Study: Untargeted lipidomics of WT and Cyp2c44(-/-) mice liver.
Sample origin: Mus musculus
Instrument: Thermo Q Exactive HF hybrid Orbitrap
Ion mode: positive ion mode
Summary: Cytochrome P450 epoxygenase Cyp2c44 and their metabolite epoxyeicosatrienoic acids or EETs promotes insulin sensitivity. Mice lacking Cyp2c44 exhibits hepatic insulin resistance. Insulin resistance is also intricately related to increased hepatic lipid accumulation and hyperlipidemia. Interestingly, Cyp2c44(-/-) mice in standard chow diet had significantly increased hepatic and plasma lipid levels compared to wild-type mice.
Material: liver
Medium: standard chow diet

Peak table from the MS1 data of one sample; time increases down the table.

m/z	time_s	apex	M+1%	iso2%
533.3797	345	9.6e5	-	-
471.2202	345	9.6e5	-	-
506.3243	346	8.6e6	29	-
1559.6448	346	2.7e6	18	-
434.2714	346	2.6e6	-	-
1559.8434	346	2.0e6	-	-
676.4190	346	1.9e6	-	-
1560.0439	346	1.9e6	-	-
1559.4456	346	1.8e6	50	-
1300.2044	346	1.6e6	-	-
1559.2466	346	1.3e6	104	-
694.4048	346	1.2e6	-	-
437.3622	346	1.2e6	-	-
417.3364	346	1.1e6	-	-
412.2883	347	2.6e6	-	-
438.2979	348	9.0e6	23	-
468.3084	348	4.7e6	-	-
544.3843	348	1.2e6	-	-
1114.4635	348	1.1e6	-	-
412.3780	348	1.1e6	-	-
746.4614	348	9.7e5	-	-
482.4205	349	2.1e6	30	-
563.2659	349	1.5e6	41	-
1299.7049	349	1.4e6	152	-
1299.5381	349	1.1e6	186	-
1302.5386	349	1.1e6	80	-
583.3245	350	7.2e6	32	-
618.3622	350	6.0e6	30	-
604.3616	350	3.4e6	-	-
814.5248	351	3.7e6	47	-
382.3680	351	2.5e6	-	-
313.2739	351	2.2e6	-	-
426.3574	352	3.1e6	26	-
442.3889	352	2.9e6	30	-
339.3260	352	2.1e6	-	-
425.3625	352	1.2e6	-	-
330.3005	352	1.2e6	-	-
658.4076	353	6.7e6	36	-
202.2163	353	5.5e6	-	-
452.4212	353	4.2e6	27	-
386.3631	353	3.1e6	-	-
312.3628	353	2.9e6	-	-
321.2405	353	2.1e6	-	-
716.4497	353	1.6e6	53	-
456.3321	353	1.6e6	-	-
346.2777	353	1.5e6	-	-
616.3611	353	1.4e6	-	-
684.4216	353	1.4e6	-	-
664.4200	353	1.2e6	-	-
748.4779	354	9.0e6	45	14
770.4599	354	7.6e6	44	-
498.2979	354	7.4e6	-	-
476.3161	354	6.1e6	30	-
491.3708	354	5.1e6	32	-
578.3795	354	4.8e6	-	-
427.2820	354	4.0e6	-	-
518.3212	354	3.9e6	26	-
461.2878	354	3.5e6	-	-
556.3985	354	3.4e6	-	-
439.3783	354	3.2e6	24	-
397.1837	354	2.9e6	-	-
440.3139	354	2.9e6	23	-
368.2598	354	2.9e6	-	-
353.1574	354	2.9e6	-	-
477.3346	354	2.8e6	-	-
341.1575	354	2.6e6	-	-
339.1418	354	2.4e6	-	-
295.1156	354	2.1e6	-	-
514.2714	354	2.1e6	-	-
517.3863	354	2.1e6	-	-
455.2254	354	2.1e6	-	-
385.1838	354	2.0e6	-	-
694.4662	354	2.0e6	38	-
399.1995	354	2.0e6	-	-
441.2097	354	1.9e6	-	-
381.1888	354	1.9e6	-	-
217.0183	354	1.9e6	-	-
574.3871	354	1.9e6	-	-
411.1992	354	1.8e6	-	-
608.3931	354	1.8e6	-	-
535.3970	354	1.7e6	-	-
477.3556	354	1.7e6	-	-
300.2537	354	1.7e6	-	-
692.4514	354	1.6e6	40	-
924.5230	354	1.6e6	61	-
328.3214	354	1.6e6	-	-
439.2305	354	1.6e6	-	-
355.1733	354	1.5e6	-	-
369.1523	354	1.5e6	-	-
425.2149	354	1.5e6	-	-
383.1681	354	1.5e6	-	-
309.1312	354	1.4e6	-	-
505.3861	354	1.4e6	-	-
544.3366	354	1.3e6	-	-
203.2237	354	1.3e6	-	-
499.2510	354	1.3e6	-	-
297.1313	354	1.3e6	-	-
367.1732	354	1.3e6	-	-
656.3934	354	1.3e6	-	-
453.2098	354	1.3e6	-	-
